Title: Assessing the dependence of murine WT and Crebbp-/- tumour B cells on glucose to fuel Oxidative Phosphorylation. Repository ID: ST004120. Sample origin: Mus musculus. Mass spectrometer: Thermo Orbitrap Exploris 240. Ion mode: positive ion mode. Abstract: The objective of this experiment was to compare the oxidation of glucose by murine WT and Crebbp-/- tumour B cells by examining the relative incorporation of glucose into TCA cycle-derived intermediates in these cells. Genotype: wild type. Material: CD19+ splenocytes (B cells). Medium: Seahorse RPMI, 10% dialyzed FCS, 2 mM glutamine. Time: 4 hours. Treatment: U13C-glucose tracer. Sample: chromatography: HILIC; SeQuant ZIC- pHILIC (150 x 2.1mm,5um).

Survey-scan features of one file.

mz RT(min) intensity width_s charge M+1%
412.823 15.51 1.9e5 7 - -
558.831 15.51 1.4e5 7 - -
434.830 15.51 1.1e5 8 - -
580.813 15.51 1.1e5 8 - -
518.813 15.51 1.0e5 7 - -
496.831 15.51 9.9e4 7 - -
456.812 15.51 9.5e4 7 - -
764.752 15.51 9.2e4 6 - -
702.752 15.51 8.5e4 6 - -
308.856 15.51 7.9e4 8 - -
412.848 15.51 7.6e4 8 - -
848.734 15.51 5.6e4 5 - -
556.769 15.51 5.1e4 5 - -
786.734 15.51 5.0e4 5 - -
802.708 15.51 4.6e4 6 - -
352.846 15.51 4.3e4 7 - -
194.085 15.52 4.3e5 13 - -
596.787 15.52 1.1e5 7 - -
494.768 15.52 1.0e5 7 - -
680.770 15.52 9.0e4 6 - -
328.866 15.52 8.5e4 23 - -
618.769 15.52 6.5e4 7 - -
284.876 15.52 5.5e4 18 - -
658.788 15.52 5.2e4 6 - -
746.718 15.52 5.0e4 6 - -
864.708 15.52 4.7e4 4 - -
390.802 15.52 4.6e4 10 - -
640.751 15.52 4.4e4 7 - -
266.866 15.54 8.3e5 22 - -
176.875 15.54 7.4e5 4 - -
388.804 15.54 2.0e5 8 - -
574.805 15.54 1.4e5 10 - -
428.797 15.54 1.3e5 9 - -
450.804 15.54 1.0e5 10 - -
510.742 15.54 8.2e4 8 - -
718.726 15.54 7.8e4 7 - -
472.786 15.54 7.6e4 8 - -
534.787 15.54 6.7e4 9 - -
634.743 15.54 5.9e4 9 - -
734.700 15.54 5.9e4 16 - -
656.726 15.54 4.9e4 6 - -
572.743 15.54 4.5e4 9 - -
374.828 15.54 4.2e4 7 - -
200.894 15.55 6.2e5 19 - -
268.864 15.55 1.2e5 20 - -
696.744 15.55 1.1e5 8 - -
202.892 15.55 9.4e4 20 - -
512.805 15.55 8.9e4 10 - -
780.726 15.55 7.3e4 7 - -
796.700 15.55 6.3e4 16 - -
674.762 15.55 4.7e4 8 - -
704.730 15.55 4.6e4 6 - -
368.820 15.55 4.2e4 19 - -
322.832 15.57 3.9e5 18 - -
366.822 15.57 2.2e5 18 - -
612.761 15.57 1.4e5 16 - -
324.830 15.57 9.2e4 18 - -
488.760 15.57 7.6e4 16 - -
80.954 15.57 6.8e4 13 - -
762.695 15.57 4.2e4 13 - -
428.822 15.58 1.2e5 17 - -
344.840 15.58 8.9e4 17 - -
444.771 15.58 8.5e4 17 - -
528.779 15.58 8.5e4 15 - -
650.717 15.58 7.3e4 14 - -
550.761 15.58 6.5e4 17 - -
896.656 15.58 4.4e4 11 - -
834.655 15.58 4.1e4 14 - -
590.779 15.60 1.8e5 16 - -
628.735 15.60 1.6e5 13 1 13
404.778 15.60 1.3e5 16 - -
526.716 15.60 6.2e4 14 - -
406.776 15.60 4.0e4 15 - -
731.695 15.60 3.9e4 9 - -
282.840 15.62 8.6e5 16 - -
95.061 15.62 7.3e5 29 - -
216.868 15.62 5.1e5 14 - -
178.873 15.62 4.4e5 11 - -
96.928 15.62 2.9e5 10 - -
382.796 15.62 2.7e5 13 - -
354.780 15.62 1.6e5 8 - -
712.718 15.62 9.8e4 15 1 26
252.047 15.62 8.3e4 34 - -
420.752 15.62 8.3e4 11 - -
750.673 15.62 8.0e4 12 - -
828.647 15.62 7.4e4 10 - -
660.683 15.62 7.2e4 8 - -
592.777 15.62 5.1e4 13 - -
400.768 15.62 5.0e4 8 - -
266.152 15.62 5.0e4 18 - -
608.751 15.62 5.0e4 11 - -
522.771 15.62 4.9e4 9 - -
730.690 15.62 4.8e4 10 - -
682.665 15.62 4.2e4 8 - -
476.719 15.62 4.2e4 6 - -
298.814 15.63 6.2e5 11 - -
338.806 15.63 2.8e5 12 - -
606.753 15.63 1.5e5 11 - -
444.796 15.63 1.4e5 12 - -
232.842 15.63 1.4e5 10 - -
644.709 15.63 1.3e5 10 1 20
398.770 15.63 1.3e5 9 - -
728.692 15.63 1.2e5 11 - -
622.727 15.63 1.0e5 9 - -
744.666 15.63 8.9e4 7 1 31
544.753 15.63 8.2e4 13 - -
340.804 15.63 7.4e4 13 - -
384.794 15.63 7.2e4 14 - -
376.788 15.63 6.5e4 8 - -
460.745 15.63 6.4e4 13 - -
666.691 15.63 5.7e4 13 - -
288.007 15.63 5.6e4 15 - -
260.858 15.63 5.6e4 14 - -
542.690 15.63 4.8e4 9 - -
582.709 15.63 4.4e4 9 - -
830.646 15.63 4.1e4 8 - -
662.681 15.63 4.1e4 6 - -
243.981 15.65 2.3e5 14 - -
284.838 15.65 1.8e5 16 - -
314.788 15.65 1.6e5 8 - -
198.923 15.65 1.2e5 16 - -
218.866 15.65 1.2e5 12 - -
460.770 15.65 1.1e5 9 - -
360.814 15.65 9.8e4 10 - -
232.040 15.65 8.7e4 33 - -
504.734 15.65 6.5e4 13 - -
316.786 15.65 6.1e4 9 - -
332.162 15.65 6.1e4 23 - -
766.648 15.65 6.1e4 9 - -
706.710 15.65 5.8e4 10 - -
276.832 15.65 5.6e4 9 - -
356.778 15.65 5.5e4 8 - -
560.727 15.65 4.9e4 8 - -
520.709 15.65 4.8e4 8 - -
234.840 15.65 4.5e4 8 - -
624.725 15.65 4.3e4 7 - -
814.672 15.65 4.0e4 10 - -
421.174 15.66 3.3e5 35 1 25
300.812 15.66 1.8e5 11 - -
277.095 15.66 1.2e5 19 - -
482.752 15.66 9.1e4 11 - -
812.674 15.66 6.8e4 13 - -
566.735 15.66 5.7e4 13 - -
790.692 15.66 4.1e4 10 - -
466.778 15.68 8.8e4 16 - -
630.733 15.68 5.5e4 12 - -
690.736 15.68 4.9e4 12 - -
506.797 15.68 4.4e4 14 - -
212.088 15.73 1.8e5 19 - -
234.870 15.74 6.9e4 20 - -
238.891 15.74 5.5e4 18 - -
218.860 15.76 5.6e4 15 - -
344.855 15.76 4.4e4 9 - -
274.826 15.76 4.0e4 16 - -
196.878 15.78 5.5e4 23 - -
194.085 15.79 5.9e5 16 - -
372.830 15.79 1.3e5 13 - -
258.852 15.79 6.3e4 14 - -
412.823 15.79 5.4e4 13 - -
377.997 15.79 5.3e4 22 - -
290.884 15.81 2.8e5 12 - -
334.874 15.81 1.2e5 14 - -
252.890 15.81 4.3e4 10 - -
128.954 15.83 6.8e5 11 - -
250.892 15.83 4.9e5 16 - -
234.918 15.83 3.0e5 32 - -
168.946 15.83 2.2e5 35 - -
356.856 15.83 9.9e4 13 - -
268.902 15.83 4.6e4 14 - -
318.900 15.83 4.6e4 15 - -
396.849 15.83 4.2e4 11 - -
224.912 15.83 4.1e4 15 - -
300.841 15.84 6.7e4 16 - -
202.886 15.84 5.5e4 25 - -
222.917 15.84 5.0e4 21 - -
196.938 15.84 4.8e4 21 - -
212.088 15.86 2.3e5 15 - -
180.904 15.86 1.1e5 24 - -
312.025 15.86 7.0e4 21 - -
500.870 15.86 3.9e4 22 - -
284.867 15.88 1.0e5 21 - -
228.007 15.88 7.8e4 27 - -
242.878 15.89 5.9e4 21 - -
484.896 15.89 4.7e4 25 - -
324.860 15.89 4.3e4 20 - -
242.911 15.89 4.0e4 20 - -
228.196 15.91 2.3e5 145 - -
218.896 15.93 1.6e5 19 - -
194.085 15.94 7.4e5 13 - -
178.903 15.94 8.8e4 22 - -
234.923 15.94 4.8e4 25 - -
95.061 15.96 7.1e5 14 - -
202.918 15.96 5.0e4 25 - -
272.033 15.98 5.5e4 36 - -
312.900 15.98 4.5e4 26 - -
101.079 15.99 3.3e5 51 - -
209.069 15.99 8.0e4 40 - -
140.972 15.99 6.0e4 76 - -
461.139 16.01 2.2e5 31 - -
378.872 16.02 4.1e4 21 - -
186.912 16.04 7.1e4 64 - -
128.954 16.07 5.1e5 10 - -
226.904 16.07 5.8e4 36 - -
119.090 16.07 4.2e4 117 - -
212.137 16.11 5.5e4 46 - -
194.085 16.12 8.5e5 16 - -
128.954 16.12 6.2e5 10 - -
274.910 16.12 1.5e5 24 - -
340.882 16.12 5.3e4 23 - -
118.086 16.14 6.0e5 182 - -
296.052 16.14 1.3e5 81 - -
362.023 16.14 6.4e4 46 - -
180.964 16.16 6.2e4 48 - -
186.944 16.17 6.8e4 75 - -
94.065 16.19 1.1e5 5 - -
212.088 16.21 3.0e5 24 - -
218.949 16.21 9.6e4 131 - -
268.893 16.22 1.1e5 53 - -
202.922 16.26 1.9e5 99 - -
308.886 16.26 4.6e4 38 - -
142.948 16.27 1.0e5 73 - -
128.954 16.29 3.9e5 11 - -
101.079 16.29 3.6e5 20 - -
327.008 16.31 5.6e4 105 - -
95.061 16.32 7.2e5 10 - -
362.898 16.32 7.1e4 53 - -
212.052 16.35 5.4e4 27 - -
164.930 16.37 1.2e5 75 - -
198.906 16.37 4.2e4 50 - -
212.099 16.40 8.1e5 4 - -
407.193 16.40 4.7e4 30 - -
171.149 16.42 2.5e5 77 - -
212.090 16.47 3.1e5 7 - -
297.160 16.47 5.4e4 59 - -
296.926 16.49 1.4e5 185 - -
582.273 16.49 1.0e5 193 - -
128.954 16.50 3.2e5 22 - -
234.073 16.55 6.6e4 15 - -
301.147 16.55 6.4e4 12 - -
329.005 16.55 5.7e4 118 - -
340.123 16.55 4.7e4 29 - -
126.055 16.57 5.6e4 23 - -
406.202 16.59 8.0e4 115 - -
277.199 16.59 6.3e4 88 - -
212.052 16.59 5.5e4 23 - -
146.081 16.59 4.4e4 167 - -
162.929 16.62 1.5e5 202 - -
263.146 16.62 5.8e4 102 - -
220.925 16.62 4.3e4 82 - -
212.098 16.64 8.2e5 4 - -
198.120 16.64 6.4e4 43 - -
418.893 16.65 4.4e4 106 - -
175.133 16.67 5.6e4 60 - -
212.110 16.67 4.3e4 25 - -
406.691 16.73 2.1e5 118 - -
550.709 16.73 4.9e4 39 - -
229.155 16.75 5.1e4 9 - -
95.061 16.77 7.5e5 22 - -
101.079 16.77 3.8e5 15 - -
122.006 16.77 6.1e4 186 - -
212.099 16.78 7.3e5 4 - -
212.103 16.78 2.6e5 14 - -
397.184 16.83 2.4e5 115 - -
294.056 16.83 5.2e4 86 - -
234.073 16.85 6.7e4 7 - -
340.916 16.85 4.3e4 59 - -
374.904 16.88 1.2e5 186 - -
407.193 16.88 5.8e4 34 - -
217.950 16.88 5.1e4 144 - -
136.950 16.88 4.6e4 74 - -
354.036 16.90 6.8e4 120 - -
502.728 16.91 9.5e4 85 - -
406.189 16.93 6.4e5 175 - -
512.235 16.93 6.6e4 40 - -
404.192 16.93 4.0e4 55 - -
158.081 16.93 4.0e4 115 - -
219.983 16.96 5.7e4 120 - -
656.253 17.01 3.4e5 91 - -
212.112 17.01 4.4e4 7 - -
172.097 17.05 4.5e4 89 - -
252.049 17.08 5.4e4 13 - -
92.071 17.08 4.8e4 120 - -
339.621 17.10 1.5e5 86 - -
231.134 17.10 7.3e4 185 - -
445.667 17.10 4.9e4 28 - -
454.870 17.10 4.0e4 63 - -
212.088 17.11 3.4e5 42 - -
256.984 17.11 5.8e4 155 - -
446.169 17.13 1.5e5 106 - -
190.107 17.16 1.8e5 100 - -
343.165 17.16 4.0e4 28 - -
378.901 17.18 4.7e4 121 - -
98.071 17.19 2.7e5 4 - -
103.087 17.19 8.3e4 4 - -
85.076 17.19 8.3e4 5 - -
388.197 17.19 5.4e4 46 - -
124.087 17.19 4.8e4 4 - -
212.052 17.21 5.4e4 36 - -
252.049 17.21 5.0e4 9 - -
114.055 17.24 4.7e4 151 - -
273.960 17.28 1.6e5 171 - -
235.077 17.29 4.2e4 27 - -
212.089 17.31 3.9e5 57 - -
511.733 17.31 1.5e5 97 - -
229.199 17.31 4.2e4 17 - -
397.686 17.34 7.8e4 87 - -
120.972 17.37 4.4e4 22 - -
657.256 17.39 8.7e4 84 - -
658.248 17.39 5.4e4 21 - -
300.924 17.39 4.0e4 70 - -
258.153 17.39 4.0e4 102 - -
424.187 17.41 8.7e4 86 - -
315.159 17.42 2.3e5 129 - -
185.092 17.42 5.8e4 47 - -
212.111 17.42 4.5e4 8 - -
196.080 17.44 7.5e4 120 - -
95.061 17.46 7.2e5 17 - -
128.071 17.46 5.7e4 231 - -
218.984 17.46 4.4e4 120 - -
212.089 17.47 4.1e5 32 - -
297.960 17.47 8.6e4 146 - -
376.893 17.47 4.4e4 22 - -
213.095 17.49 4.1e5 206 - -
447.161 17.52 9.4e4 95 - -
172.116 17.54 2.3e5 159 - -
198.001 17.54 1.1e5 169 - -
212.080 17.54 7.3e4 9 - -
175.133 17.54 5.1e4 16 - -
252.049 17.57 4.8e4 19 - -
503.230 17.57 4.2e4 62 - -
187.096 17.57 4.2e4 72 - -
257.153 17.59 6.2e4 72 - -
427.154 17.59 4.9e4 30 - -
212.137 17.61 8.0e4 10 - -
95.061 17.64 6.4e5 6 - -
190.107 17.64 1.9e5 25 - -
232.118 17.64 4.4e4 114 - -
423.183 17.66 4.8e5 114 - -
126.055 17.66 6.4e4 73 - -
323.175 17.66 5.6e4 95 - -
219.971 17.66 5.5e4 62 - -
311.945 17.66 5.5e4 20 - -
425.179 17.67 5.9e4 40 - -
252.049 17.69 4.2e4 11 - -
95.061 17.72 6.6e5 14 - -
382.201 17.72 1.5e5 101 - -
212.089 17.74 5.3e5 16 - -
600.284 17.74 1.5e5 197 - -
212.082 17.75 1.3e5 4 - -
100.077 17.77 1.1e5 10 - -
450.011 17.77 6.6e4 43 - -
215.103 17.77 5.6e4 160 - -
100.039 17.77 5.0e4 92 - -
212.089 17.80 3.7e5 15 - -
139.018 17.80 1.7e5 142 - -
195.088 17.82 1.3e5 163 - -
212.051 17.82 6.8e4 12 - -
252.049 17.82 4.4e4 8 - -
274.994 17.83 8.1e4 80 - -
375.938 17.85 4.7e4 26 - -
152.047 17.88 8.4e4 223 - -
97.991 17.90 3.0e5 168 - -
212.053 17.90 8.3e4 31 - -
188.092 17.90 5.2e4 107 - -
212.115 17.90 4.6e4 35 - -
212.075 17.90 4.4e4 5 - -
252.049 17.90 4.3e4 12 - -
171.149 17.92 2.3e5 50 - -
175.133 17.92 4.7e4 21 - -
213.092 17.93 1.6e5 182 - -
101.079 17.95 3.5e5 11 - -
212.088 17.99 4.3e5 21 - -
100.074 17.99 5.8e4 20 - -
101.079 18.00 3.3e5 4 - -
212.138 18.00 7.6e4 29 - -
173.017 18.00 4.3e4 75 - -
274.944 18.02 7.8e4 151 - -
190.107 18.03 1.7e5 24 - -
253.133 18.03 5.4e4 18 - -
212.099 18.05 7.6e5 6 - -
482.231 18.05 9.0e4 23 - -
257.968 18.07 5.4e4 132 - -
197.017 18.10 1.2e5 175 - -
143.040 18.10 6.5e4 138 - -
212.074 18.10 4.3e4 18 - -
212.117 18.10 4.0e4 11 - -
98.071 18.13 8.5e4 9 - -
137.984 18.13 5.9e4 191 - -
126.055 18.15 7.1e4 8 - -
212.102 18.18 4.3e5 68 - -
95.061 18.20 5.6e5 10 - -
102.055 18.20 3.1e5 31 - -
300.645 18.20 2.5e5 222 - -
95.061 18.25 5.5e5 5 - -
254.064 18.25 4.9e4 86 - -
155.990 18.27 5.3e4 126 - -
126.055 18.28 7.0e4 71 - -
212.089 18.30 5.1e5 40 - -
346.982 18.30 7.4e4 126 - -
291.640 18.32 2.7e5 197 - -
